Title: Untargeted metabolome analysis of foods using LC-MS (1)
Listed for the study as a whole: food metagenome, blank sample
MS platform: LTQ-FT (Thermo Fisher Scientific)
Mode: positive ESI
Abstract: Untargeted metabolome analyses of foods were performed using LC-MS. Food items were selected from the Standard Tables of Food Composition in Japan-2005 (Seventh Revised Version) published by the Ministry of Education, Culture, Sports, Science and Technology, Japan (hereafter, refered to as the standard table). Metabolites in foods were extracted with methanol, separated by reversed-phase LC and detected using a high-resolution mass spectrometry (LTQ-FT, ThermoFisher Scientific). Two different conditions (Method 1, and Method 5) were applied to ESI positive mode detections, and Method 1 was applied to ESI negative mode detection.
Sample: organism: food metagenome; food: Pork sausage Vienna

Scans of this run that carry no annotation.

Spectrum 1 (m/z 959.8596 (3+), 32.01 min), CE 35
[561.4095, 20]
[805.7473, 25]
[837.8129, 71]
[870.3290, 44]
[915.5040, 26]
[921.8327, 92]
[1158.7737, 66]
[1159.4148, 98]
[1207.2678, 47]
[1208.0155, 100]
[1255.9998, 79]
[1256.7799, 22]
[1875.3303, 49]
[1900.1090, 51]
[1939.0868, 82]
[1966.3981, 34]
[1982.0294, 90]
[1994.8348, 36]

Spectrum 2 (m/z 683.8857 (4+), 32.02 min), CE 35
[512.0602, 20]
[544.3511, 37]
[576.7758, 29]
[592.6544, 32]
[609.2425, 37]
[641.4221, 29]
[655.4824, 16]
[673.6536, 15]
[725.3188, 49]
[757.4614, 25]
[758.2849, 12]
[789.9194, 20]
[822.3381, 19]
[864.4082, 13]
[873.7095, 100]
[874.4455, 28]
[1911.3705, 13]
[1986.2076, 15]

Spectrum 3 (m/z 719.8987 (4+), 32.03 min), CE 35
[559.9901, 9]
[592.2348, 23]
[604.2026, 9]
[624.6415, 36]
[628.5109, 18]
[652.8174, 7]
[656.9468, 39]
[689.3802, 21]
[691.3434, 27]
[772.9886, 59]
[805.4470, 29]
[837.7830, 22]
[870.1281, 24]
[887.7846, 15]
[921.4555, 100]
[936.1436, 11]
[984.9881, 9]
[1995.4437, 11]

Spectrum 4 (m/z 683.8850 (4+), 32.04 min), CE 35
[512.0251, 30]
[544.0886, 43]
[544.8986, 17]
[576.7994, 57]
[592.5301, 16]
[609.0579, 37]
[609.7966, 15]
[641.4824, 35]
[655.5919, 34]
[725.2822, 50]
[757.7005, 42]
[767.4648, 12]
[789.8701, 36]
[815.8051, 20]
[822.3141, 25]
[864.4296, 25]
[873.3389, 64]
[874.0542, 100]

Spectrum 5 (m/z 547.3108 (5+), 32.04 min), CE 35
[432.7294, 27]
[447.3198, 25]
[456.9148, 39]
[479.6303, 80]
[481.1921, 40]
[505.4409, 18]
[511.9807, 100]
[576.6703, 23]
[592.2592, 17]
[609.0900, 27]
[621.7131, 25]
[641.3075, 19]
[655.4692, 64]
[715.4506, 14]
[725.0960, 52]
[757.6016, 14]
[1983.7498, 23]
[1998.6168, 28]

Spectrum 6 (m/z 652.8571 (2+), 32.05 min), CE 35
[547.2640, 28]
[550.4280, 88]
[551.4062, 53]
[569.3025, 33]
[595.8038, 30]
[617.8880, 15]
[618.5709, 14]
[630.6598, 29]
[755.4205, 90]
[756.5274, 100]
[757.4771, 16]
[760.7799, 17]
[763.8719, 88]
[898.5879, 25]
[899.6243, 17]
[996.6806, 17]
[1136.6820, 18]
[1137.7574, 44]

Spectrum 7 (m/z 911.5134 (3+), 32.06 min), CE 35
[757.6697, 43]
[789.6739, 53]
[821.9363, 28]
[822.6747, 37]
[867.6293, 21]
[873.5146, 100]
[1086.9612, 95]
[1087.7468, 34]
[1135.3877, 55]
[1136.0514, 30]
[1183.9697, 48]
[1184.6718, 19]
[1861.2966, 29]
[1928.1654, 41]
[1967.1774, 39]
[1980.7189, 48]
[1985.1349, 35]
[1993.4265, 21]

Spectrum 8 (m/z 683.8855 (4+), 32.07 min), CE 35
[511.7811, 17]
[544.1042, 24]
[576.6882, 30]
[592.3821, 12]
[609.0583, 24]
[616.8223, 9]
[641.6194, 11]
[655.4507, 12]
[673.7856, 15]
[725.0707, 27]
[789.6633, 13]
[815.8268, 13]
[822.0952, 9]
[864.3268, 15]
[873.5577, 65]
[1971.7893, 100]
[1985.3142, 12]
[1989.4480, 12]

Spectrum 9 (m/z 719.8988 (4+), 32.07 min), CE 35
[559.7820, 18]
[592.2750, 52]
[624.6326, 24]
[628.3747, 16]
[652.7014, 18]
[656.8921, 23]
[689.4000, 40]
[691.4109, 24]
[773.0104, 66]
[805.4542, 43]
[837.8100, 35]
[870.0966, 31]
[887.8257, 16]
[921.3940, 100]
[1850.0602, 43]
[1975.0675, 22]
[1979.9003, 21]
[1982.6666, 20]

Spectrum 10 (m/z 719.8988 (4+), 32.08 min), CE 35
[592.3538, 31]
[624.7844, 56]
[652.8619, 16]
[657.0916, 49]
[689.2997, 27]
[691.4883, 41]
[773.1183, 84]
[805.5479, 44]
[837.8319, 31]
[839.1481, 15]
[870.1235, 24]
[921.3027, 85]
[921.9272, 100]
[936.4808, 16]
[1948.1711, 15]
[1976.4398, 27]
[1980.3737, 26]
[1986.3875, 69]

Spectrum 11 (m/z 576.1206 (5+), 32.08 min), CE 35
[444.3659, 71]
[468.5826, 100]
[492.8906, 71]
[495.5613, 22]
[517.1898, 50]
[527.6171, 30]
[553.1168, 46]
[559.9740, 41]
[592.2451, 57]
[624.7660, 48]
[628.5541, 39]
[657.0572, 40]
[691.5983, 63]
[693.8176, 39]
[715.4330, 25]
[773.1077, 67]
[1923.9144, 22]
[1956.8445, 42]

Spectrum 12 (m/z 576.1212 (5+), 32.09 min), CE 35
[444.1838, 18]
[468.7722, 14]
[493.1413, 32]
[495.0915, 13]
[517.3018, 14]
[560.0976, 10]
[624.5414, 13]
[773.1773, 15]
[1771.7230, 20]
[1913.3934, 51]
[1931.6173, 16]
[1947.7943, 35]
[1955.2078, 10]
[1960.7610, 100]
[1966.6720, 74]
[1974.3591, 11]
[1975.4105, 13]
[1996.5540, 27]
